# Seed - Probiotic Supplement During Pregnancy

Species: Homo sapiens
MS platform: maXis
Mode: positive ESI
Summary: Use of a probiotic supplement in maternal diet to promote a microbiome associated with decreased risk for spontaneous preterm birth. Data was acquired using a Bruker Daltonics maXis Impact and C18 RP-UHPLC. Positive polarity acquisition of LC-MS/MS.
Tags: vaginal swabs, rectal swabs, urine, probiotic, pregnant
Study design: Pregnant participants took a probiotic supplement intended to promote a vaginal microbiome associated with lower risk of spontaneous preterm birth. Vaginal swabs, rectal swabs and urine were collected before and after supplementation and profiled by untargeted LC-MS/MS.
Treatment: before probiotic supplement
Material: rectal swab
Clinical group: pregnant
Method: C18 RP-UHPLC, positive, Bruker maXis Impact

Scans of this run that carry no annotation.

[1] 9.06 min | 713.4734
1. 99.082=12
2. 108.085=5
3. 115.076=6
4. 117.092=7
5. 157.123=8
6. 186.125=6
7. 284.812=8
8. 389.251=5
9. 409.271=6
10. 447.295=7
11. 505.332=6
12. 621.422=5
13. 690.962=5
14. 706.008=5
15. 713.476=100

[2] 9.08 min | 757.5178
1. 184.074=4
2. 284.819=2
3. 342.776=3
4. 757.522=100

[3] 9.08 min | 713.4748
1. 108.085=9
2. 115.076=6
3. 117.092=7
4. 137.109=6
5. 175.136=5
6. 262.253=10
7. 291.216=7
8. 371.245=8
9. 389.250=10
10. 409.271=6
11. 409.772=8
12. 447.296=6
13. 467.311=10
14. 496.328=6
15. 554.366=7
16. 563.379=8
17. 622.420=6
18. 713.476=100

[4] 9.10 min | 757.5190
1. 184.075=2
2. 342.771=1
3. 757.520=100

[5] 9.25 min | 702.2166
1. 117.094=10
2. 147.067=16
3. 149.044=12
4. 167.053=12
5. 207.033=12
6. 223.065=38
7. 225.043=21
8. 267.002=20
9. 268.002=11
10. 281.052=27
11. 282.052=8
12. 285.009=22
13. 297.083=9
14. 299.064=50
15. 300.066=12
16. 337.108=8
17. 341.018=36
18. 355.071=100
19. 356.074=45
20. 357.068=15
21. 359.027=22
22. 361.030=8
23. 371.101=28
24. 373.092=7
25. 429.089=30
26. 430.091=15
27. 431.088=13
28. 446.117=9

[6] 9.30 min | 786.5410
1. 184.075=6
2. 389.252=1
3. 784.593=1
4. 786.539=100

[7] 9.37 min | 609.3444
1. 190.902=4
2. 267.004=4
3. 607.323=36
4. 609.339=100

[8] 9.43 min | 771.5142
1. 389.254=6
2. 505.336=5
3. 749.529=6
4. 769.186=6
5. 771.515=100

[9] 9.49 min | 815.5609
1. 184.075=3
2. 190.900=2
3. 813.572=3
4. 815.561=100

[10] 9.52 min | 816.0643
1. 813.580=1
2. 814.559=10
3. 816.064=100

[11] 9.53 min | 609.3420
1. 80.948=4
2. 190.902=4
3. 355.070=3
4. 607.333=18
5. 609.341=100

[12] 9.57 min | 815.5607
1. 117.090=1
2. 337.107=1
3. 679.456=1
4. 814.040=1
5. 815.561=100

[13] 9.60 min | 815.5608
1. 175.134=1
2. 284.811=1
3. 337.107=1
4. 815.562=100

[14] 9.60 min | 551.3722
1. 282.287=27
2. 494.001=34
3. 551.368=100

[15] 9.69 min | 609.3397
1. 439.205=4
2. 607.325=45
3. 609.338=100

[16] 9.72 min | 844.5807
1. 99.081=2
2. 338.111=2
3. 841.576=12
4. 841.911=22
5. 842.249=12
6. 842.581=6
7. 842.924=4
8. 844.582=100

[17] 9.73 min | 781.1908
1. 149.047=1
2. 223.063=2
3. 225.058=1
4. 266.994=1
5. 268.993=1
6. 281.053=3
7. 282.052=2
8. 283.047=2
9. 285.011=1
10. 299.065=2
11. 300.062=1
12. 301.062=1
13. 341.020=1
14. 342.018=2
15. 343.021=2
16. 355.071=6
17. 356.070=5
18. 357.068=7
19. 358.073=1
20. 359.029=2
21. 360.034=1
22. 361.031=2
23. 371.106=2
24. 372.099=1
25. 373.092=1
26. 431.089=2
27. 447.119=1
28. 781.187=100

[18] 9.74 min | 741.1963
1. 73.047=13
2. 147.065=40
3. 148.066=12
4. 149.046=44
5. 167.056=14
6. 207.037=11
7. 221.087=36
8. 225.044=18
9. 239.096=16
10. 267.001=10
11. 281.052=100
12. 282.052=34
13. 283.048=12
14. 299.061=69
15. 300.063=19
16. 326.968=17
17. 341.018=55
18. 342.018=19
19. 343.017=12
20. 344.981=10
21. 355.071=37
22. 356.069=10
23. 359.028=40
24. 409.261=10
25. 415.036=52
26. 416.039=25
27. 417.030=14
28. 429.089=15

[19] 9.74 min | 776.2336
1. 149.044=5
2. 207.030=5
3. 223.063=23
4. 224.067=5
5. 225.062=6
6. 266.999=11
7. 281.053=25
8. 282.051=5
9. 283.046=4
10. 285.014=10
11. 286.004=4
12. 297.081=11
13. 299.062=21
14. 300.064=10
15. 341.020=21
16. 342.020=6
17. 343.020=5
18. 355.070=100
19. 356.070=23
20. 357.072=10
21. 358.070=6
22. 359.031=16
23. 360.030=12
24. 371.101=28
25. 372.101=8
26. 429.089=25
27. 430.088=10
28. 445.120=8

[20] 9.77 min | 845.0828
1. 80.948=1
2. 190.900=1
3. 505.335=2
4. 728.994=1
5. 841.578=4
6. 841.916=7
7. 842.249=4
8. 842.570=4
9. 843.572=11
10. 845.083=100

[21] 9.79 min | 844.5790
1. 99.081=1
2. 175.135=1
3. 179.069=1
4. 233.174=1
5. 331.214=1
6. 337.109=1
7. 796.547=1
8. 841.579=3
9. 841.921=5
10. 842.255=5
11. 842.583=2
12. 842.920=1
13. 843.070=1
14. 844.581=100

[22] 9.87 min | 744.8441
1. 447.300=4
2. 744.841=100

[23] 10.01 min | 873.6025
1. 99.082=2
2. 873.602=100

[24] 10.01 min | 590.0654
1. 177.133=4
2. 263.170=4
3. 590.066=100

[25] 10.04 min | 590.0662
1. 365.136=3
2. 367.150=4
3. 587.569=3
4. 590.064=100

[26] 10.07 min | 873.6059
1. 872.584=4
2. 873.098=5
3. 873.500=1
4. 873.602=100
5. 874.103=99

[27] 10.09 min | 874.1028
1. 186.126=2
2. 190.903=3
3. 337.103=2
4. 872.595=4
5. 874.104=100

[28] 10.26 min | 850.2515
1. 117.091=5
2. 147.067=7
3. 223.064=23
4. 225.046=5
5. 266.999=13
6. 281.052=19
7. 282.054=6
8. 283.052=5
9. 285.007=14
10. 297.084=5
11. 299.064=18
12. 337.107=5
13. 341.019=22
14. 342.020=7
15. 355.071=100
16. 356.070=40
17. 357.069=15
18. 358.064=7
19. 359.031=17
20. 361.024=5
21. 371.100=45
22. 372.101=11
23. 373.098=9
24. 415.035=5
25. 429.088=21
26. 430.089=8
27. 445.122=12
28. 446.113=5

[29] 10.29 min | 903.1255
1. 157.103=3
2. 190.905=2
3. 901.620=4
4. 903.126=100

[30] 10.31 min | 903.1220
1. 901.603=3
2. 903.124=100

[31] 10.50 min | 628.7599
1. 73.046=3
2. 115.964=4
3. 223.061=4
4. 267.002=6
5. 355.070=14
6. 371.102=4
7. 625.039=4
8. 625.329=3
9. 626.036=6
10. 626.397=5
11. 626.928=4
12. 628.759=100

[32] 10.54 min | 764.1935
1. 117.961=9
2. 190.891=6
3. 764.189=100

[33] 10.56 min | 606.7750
1. 99.080=36
2. 117.091=100
3. 117.959=40
4. 177.129=29

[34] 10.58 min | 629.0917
1. 87.044=2
2. 117.960=4
3. 174.071=3
4. 203.092=2
5. 223.064=3
6. 249.060=2
7. 267.000=2
8. 281.049=3
9. 341.021=2
10. 342.721=2
11. 355.066=3
12. 357.063=2
13. 371.103=2
14. 621.430=2
15. 629.093=100

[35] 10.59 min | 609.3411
1. 95.084=3
2. 117.090=8
3. 117.958=3
4. 119.960=3
5. 175.132=4
6. 355.070=4
7. 607.324=39
8. 609.339=100

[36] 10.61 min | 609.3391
1. 101.095=3
2. 108.087=5
3. 115.963=7
4. 117.092=10
5. 117.960=8
6. 119.957=4
7. 157.120=3
8. 175.137=4
9. 223.063=5
10. 355.077=4
11. 607.330=30
12. 609.339=100

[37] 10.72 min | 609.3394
1. 115.965=4
2. 117.957=3
3. 158.988=3
4. 355.066=6
5. 607.325=40
6. 609.339=100

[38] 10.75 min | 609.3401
1. 115.965=4
2. 355.070=4
3. 371.103=2
4. 607.326=35
5. 607.517=3
6. 609.340=100

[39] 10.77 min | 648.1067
1. 115.962=3
2. 117.960=5
3. 155.078=3
4. 186.126=3
5. 232.116=3
6. 337.105=34
7. 338.111=5
8. 371.238=3
9. 389.251=3
10. 409.267=4
11. 410.273=4
12. 447.289=4
13. 648.106=100

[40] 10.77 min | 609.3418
1. 115.964=5
2. 117.961=7
3. 341.024=3
4. 355.070=6
5. 607.324=38
6. 609.339=100

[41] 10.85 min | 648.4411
1. 115.964=2
2. 117.957=1
3. 119.958=1
4. 337.104=13
5. 338.108=2
6. 342.224=1
7. 389.251=1
8. 390.251=1
9. 438.286=2
10. 481.231=1
11. 505.342=1
12. 563.375=1
13. 621.422=1
14. 648.440=100

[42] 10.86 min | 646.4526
1. 115.963=45
2. 117.959=45
3. 261.133=19
4. 291.149=18
5. 313.197=19
6. 331.204=32
7. 337.103=100
8. 409.272=18
9. 438.283=25
10. 525.360=21
11. 643.232=21

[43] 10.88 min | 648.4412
1. 81.029=1
2. 115.963=2
3. 117.095=1
4. 117.961=2
5. 175.135=1
6. 191.021=1
7. 262.131=1
8. 313.192=1
9. 337.103=9
10. 338.109=1
11. 380.246=1
12. 389.258=1
13. 409.262=1
14. 438.278=1
15. 438.785=1
16. 467.303=1
17. 496.335=1
18. 496.839=1
19. 505.325=1
20. 525.347=1
21. 621.420=1
22. 648.442=100

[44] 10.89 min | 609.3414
1. 115.965=6
2. 117.959=5
3. 119.956=3
4. 355.066=2
5. 607.322=29
6. 609.341=100

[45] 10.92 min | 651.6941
1. 337.106=22
2. 338.111=5
3. 648.104=40
4. 648.442=100
5. 648.775=92
6. 649.107=34
7. 649.445=16
8. 649.782=5
9. 651.698=12

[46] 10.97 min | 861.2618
1. 860.925=75
2. 861.262=100
3. 861.600=79

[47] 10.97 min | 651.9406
1. 115.966=5
2. 337.105=35
3. 338.108=8
4. 648.106=7
5. 648.442=100
6. 648.777=58
7. 649.114=29
8. 649.445=16
9. 649.777=5
10. 651.942=21

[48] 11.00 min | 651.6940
1. 117.960=10
2. 337.104=46
3. 338.105=9
4. 389.250=6
5. 621.415=4
6. 648.111=43
7. 648.373=5
8. 648.446=100
9. 648.774=94
10. 649.117=44
11. 649.448=15
12. 651.695=43

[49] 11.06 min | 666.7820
1. 665.715=9
2. 666.192=9
3. 666.454=19
4. 666.572=13
5. 666.784=98
6. 666.969=9
7. 667.112=100

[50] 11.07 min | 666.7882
1. 107.966=18
2. 175.142=14
3. 663.469=24
4. 664.482=17
5. 666.784=100

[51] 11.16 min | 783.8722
1. 337.101=7
2. 667.458=6
3. 667.779=9
4. 781.184=15
5. 782.191=11
6. 783.875=100
